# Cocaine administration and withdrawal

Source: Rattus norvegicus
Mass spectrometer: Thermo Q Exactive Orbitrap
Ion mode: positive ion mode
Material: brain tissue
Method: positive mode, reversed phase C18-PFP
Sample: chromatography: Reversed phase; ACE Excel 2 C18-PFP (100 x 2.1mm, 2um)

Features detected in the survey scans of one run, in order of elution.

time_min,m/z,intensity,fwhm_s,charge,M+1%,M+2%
5.26,521.2,2.4e4,2,-,-,-
5.26,904.7,2.2e4,4,-,-,-
5.27,538.3,4.2e4,4,1,44,-
5.27,192.3,3.6e4,3,-,-,-
5.27,399.3,3.2e4,4,-,-,-
5.27,558.5,2.9e4,1,-,-,-
5.27,795.5,2.6e4,3,1,69,-
5.27,604.5,2.3e4,8,-,-,-
5.27,282.3,3.4e4,4,-,-,-
5.27,227.3,3.1e4,7,-,-,-
5.27,421.2,2.9e4,7,-,-,-
5.27,404.1,2.4e4,9,-,-,-
5.27,249.2,2.3e4,6,-,-,-
5.28,619.6,5.0e4,4,-,-,-
5.28,358.2,3.0e4,5,-,-,-
5.28,559.3,2.7e4,6,-,-,-
5.28,352.1,2.2e4,7,-,-,-
5.28,543.8,2.2e4,3,-,-,-
5.28,469.5,2.2e4,5,-,-,-
5.29,345.3,3.6e4,4,-,-,-
5.29,668.7,3.4e4,4,1,44,-
5.29,619.1,3.3e4,3,-,-,-
5.29,620.6,3.3e4,4,-,-,-
5.29,523.6,3.1e4,2,-,-,-
5.29,637.5,2.7e4,8,-,-,-
5.29,341.3,2.7e4,5,-,-,-
5.29,388.0,2.5e4,5,-,-,-
5.30,340.2,4.8e4,4,-,-,-
5.30,401.4,3.9e4,5,-,-,-
5.30,612.4,2.7e4,11,-,-,-
5.30,448.3,2.4e4,4,-,-,-
5.30,527.2,2.3e4,6,-,-,-
5.30,638.3,5.2e4,7,1,58,-
5.30,691.3,2.7e4,4,-,-,-
5.30,673.4,2.5e4,3,-,-,-
5.30,484.4,2.5e4,3,-,-,-
5.30,348.2,2.4e4,10,-,-,-
5.30,428.2,2.4e4,4,-,-,-
5.30,353.3,2.2e4,6,-,-,-
5.30,374.2,2.2e4,7,-,-,-
